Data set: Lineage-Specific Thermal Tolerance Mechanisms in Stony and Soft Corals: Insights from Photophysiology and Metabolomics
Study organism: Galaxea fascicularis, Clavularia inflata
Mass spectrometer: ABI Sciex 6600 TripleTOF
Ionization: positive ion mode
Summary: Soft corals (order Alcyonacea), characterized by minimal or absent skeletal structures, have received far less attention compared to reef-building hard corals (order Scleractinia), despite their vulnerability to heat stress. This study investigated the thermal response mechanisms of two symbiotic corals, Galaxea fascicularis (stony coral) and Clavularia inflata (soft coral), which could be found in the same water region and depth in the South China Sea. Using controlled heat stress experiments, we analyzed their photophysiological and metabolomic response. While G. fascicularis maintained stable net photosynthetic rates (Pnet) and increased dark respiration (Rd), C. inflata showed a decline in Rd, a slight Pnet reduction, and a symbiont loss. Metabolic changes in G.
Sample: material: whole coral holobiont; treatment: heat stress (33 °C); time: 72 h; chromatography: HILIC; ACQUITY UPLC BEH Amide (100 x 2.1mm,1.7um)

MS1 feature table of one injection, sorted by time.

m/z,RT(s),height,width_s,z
762.590,115,3.4e6,21,-
321.242,115,3.1e6,3,-
730.344,115,2.1e6,5,-
124.076,115,1.9e6,8,-
140.071,115,1.7e6,9,-
165.051,115,1.7e6,6,-
732.359,115,1.2e6,3,-
180.113,115,1.2e6,53,-
285.242,115,1.1e6,6,-
175.123,115,9.6e5,3,-
752.603,116,6.6e6,8,1
586.556,116,6.2e6,7,-
605.570,116,4.4e6,7,1
888.597,116,2.3e6,15,-
578.454,116,2.2e6,7,-
745.593,116,2.1e6,18,-
590.551,116,2.0e6,7,-
229.121,116,1.1e6,8,-
750.586,116,1.1e6,11,-
965.662,117,4.1e6,11,1
833.599,117,3.1e6,22,-
995.697,117,2.2e6,10,-
405.213,117,1.6e6,17,-
913.734,117,1.3e6,9,-
191.154,117,1.1e6,21,-
479.191,117,9.7e5,4,-
84.064,117,9.3e5,18,-
997.675,117,4.0e6,7,1
955.638,117,3.5e6,9,1
84.081,117,3.2e6,15,-
118.117,117,2.8e6,5,-
85.089,117,2.6e6,8,-
184.108,117,1.4e6,7,-
558.317,117,1.4e6,9,-
139.061,117,8.1e5,7,-
795.501,118,3.2e6,6,1
500.394,118,2.6e6,11,1
979.681,118,2.3e6,11,1
773.519,118,2.2e6,5,-
939.549,118,1.5e6,7,1
254.129,118,1.3e6,17,-
110.097,118,1.1e6,16,-
81.034,118,1.1e6,7,-
256.132,119,1.1e7,7,-
813.620,119,9.0e6,17,-
512.267,119,5.6e6,5,1
748.572,119,2.0e6,14,1
738.587,119,1.9e6,7,-
127.039,119,1.8e6,10,-
592.224,119,1.7e6,5,-
746.566,119,1.4e6,16,-
257.128,119,1.2e6,7,-
261.088,119,9.8e5,5,-
763.592,119,8.7e5,8,-
191.129,119,8.6e5,19,-
242.117,119,8.7e6,8,-
199.078,119,7.8e6,8,-
993.693,119,7.3e6,12,1
806.322,119,5.4e6,5,1
906.411,119,5.1e6,6,1
297.185,119,4.9e6,3,-
88.514,119,3.9e6,5,-
957.655,119,2.7e6,10,1
333.159,119,2.5e6,9,-
323.149,119,2.2e6,6,-
781.484,119,2.2e6,5,-
789.296,119,1.9e6,4,-
204.099,119,1.3e6,6,-
127.061,119,1.0e6,7,-
589.315,119,9.7e5,4,-
584.413,120,1.0e7,9,1
562.431,120,9.5e6,7,1
184.046,120,4.1e6,7,-
630.180,120,2.8e6,9,-
433.107,120,2.3e6,7,-
709.339,120,2.2e6,6,-
547.234,120,2.0e6,6,1
406.136,120,2.0e6,5,-
1009.688,120,1.7e6,7,-
724.573,120,1.2e6,8,-
389.352,121,4.1e6,3,-
530.493,121,3.4e6,5,1
732.552,121,2.8e6,15,1
97.028,121,2.0e6,11,-
889.603,121,1.6e6,22,-
324.145,121,1.4e6,7,-
600.386,121,1.1e6,7,-
842.589,121,1.2e7,14,1
398.326,121,1.1e7,5,1
745.487,121,3.4e6,7,1
277.227,121,3.4e6,3,-
109.028,121,2.5e6,13,-
196.169,121,1.6e6,3,-
750.546,121,1.5e6,8,-
529.224,121,1.2e6,11,-
147.092,121,1.2e6,24,-
152.118,121,1.0e6,21,-
144.982,121,1.0e6,5,-
96.044,122,1.1e7,11,-
767.469,122,7.8e6,6,1
